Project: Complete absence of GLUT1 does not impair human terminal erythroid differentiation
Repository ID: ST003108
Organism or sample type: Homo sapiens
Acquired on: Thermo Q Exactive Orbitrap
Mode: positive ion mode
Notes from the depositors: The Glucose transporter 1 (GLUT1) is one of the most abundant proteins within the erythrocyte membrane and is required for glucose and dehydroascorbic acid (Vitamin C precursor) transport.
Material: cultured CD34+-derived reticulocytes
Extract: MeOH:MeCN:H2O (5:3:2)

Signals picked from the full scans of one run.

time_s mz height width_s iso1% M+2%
102 239.1487 1.5e7 2 11 1
102 261.1308 3.2e6 2 10 -
102 261.1442 2.5e6 1 13 -
102 294.8608 2.1e6 1 55 -
102 284.2064 2.0e6 2 - -
102 256.1752 1.6e6 1 - -
102 133.0860 8.4e5 2 - -
102 304.1500 4.1e5 2 - -
102 323.5275 3.4e5 2 53 -
102 292.1918 3.1e5 2 - -
102 253.1280 2.7e5 1 - -
102 283.1747 1.5e7 1 13 1
102 300.2009 1.1e7 1 12 2
102 188.0705 3.3e6 1 - -
102 328.2326 1.7e6 1 14 -
102 205.0971 1.6e6 1 - -
102 113.9640 1.0e6 64 3 -
102 271.8452 4.0e5 1 52 -
102 300.7002 4.0e5 1 - -
102 177.1121 3.6e5 2 - -
103 344.2278 5.1e6 1 15 -
103 305.1568 2.9e6 2 12 -
103 327.2012 2.1e6 1 - -
103 779.5182 1.4e6 1 - -
103 714.7257 1.3e6 1 - -
103 779.7004 1.2e6 1 - -
103 779.4273 1.2e6 1 - -
103 714.5589 1.0e6 1 - -
103 349.1831 8.9e5 1 - -
103 779.8822 6.0e5 1 - -
103 714.4757 5.4e5 1 - -
103 659.5929 3.3e5 1 - -
103 350.2064 2.9e5 1 - -
103 316.2117 2.9e5 2 - -
103 388.2539 1.2e6 1 20 -
103 714.6424 1.1e6 2 - -
103 659.7474 6.8e5 2 - -
103 347.1237 4.2e5 2 16 -
103 659.9785 3.4e5 2 - -
103 130.1592 1.4e6 2 9 -
103 432.2803 4.7e5 1 - -
104 115.0758 6.3e5 2 - -
104 416.2279 5.1e5 1 - -
104 520.3330 3.1e5 1 - -
104 241.2037 1.2e6 2 32 -
104 263.1028 1.2e6 2 14 -
104 314.2174 3.7e5 2 - -
104 114.0918 3.5e5 2 - -
105 358.2437 3.8e5 1 - -
105 212.1184 3.6e5 1 - -
105 170.1177 2.9e5 1 - -
106 113.0965 6.7e5 2 - -
107 98.5126 8.8e5 3 - -
107 361.1390 7.3e5 1 21 -
107 218.2115 3.4e5 2 - -
107 194.0812 3.2e5 1 - -
107 355.0630 3.5e6 2 21 4
107 342.2636 1.7e6 1 22 -
107 73.0656 5.4e5 2 - -
107 118.0865 8.2e5 8 3 -
107 212.0915 5.1e5 1 - -
108 247.1072 4.7e7 1 15 1
108 201.1019 1.2e7 1 13 -
108 269.0891 1.1e7 1 14 1
108 188.0703 8.3e6 1 13 -
108 309.1261 7.1e6 1 15 5
108 229.0969 6.6e6 1 12 -
108 205.0969 5.8e6 1 13 -
108 159.0915 5.1e6 1 10 -
108 130.0651 4.1e6 1 9 -
108 353.1159 1.9e6 2 17 -
108 515.1894 1.9e6 1 30 -
108 493.2072 1.4e6 1 - -
108 285.0630 1.2e6 1 14 -
108 187.0863 7.6e5 1 - -
108 132.0807 6.3e5 1 - -
108 331.1080 6.1e5 1 - -
108 146.0599 6.0e5 1 - -
108 170.0598 4.7e5 1 - -
108 118.0653 4.7e5 1 - -
108 291.0710 4.4e5 2 17 -
108 187.0625 3.3e5 1 - -
108 292.1650 2.9e5 2 - -
108 89.5074 9.9e5 7 - -
108 83.0611 1.6e6 10 - -
109 182.0811 3.4e5 2 - -
109 137.1324 5.9e5 2 10 -
109 115.0756 6.7e6 2 7 -
109 188.2007 2.6e6 2 11 -
109 97.0653 1.1e6 2 - -
109 198.1487 7.3e5 2 - -
109 69.0707 6.0e5 2 - -
109 238.1411 4.4e5 2 - -
109 268.1805 3.4e5 2 - -
110 246.2425 2.1e6 2 15 -
110 110.0204 1.5e6 14 - -
110 91.5053 3.0e5 8 - -
110 149.0448 8.5e6 2 4 7
110 190.0711 3.0e6 2 6 7
110 167.0553 1.0e6 2 - -
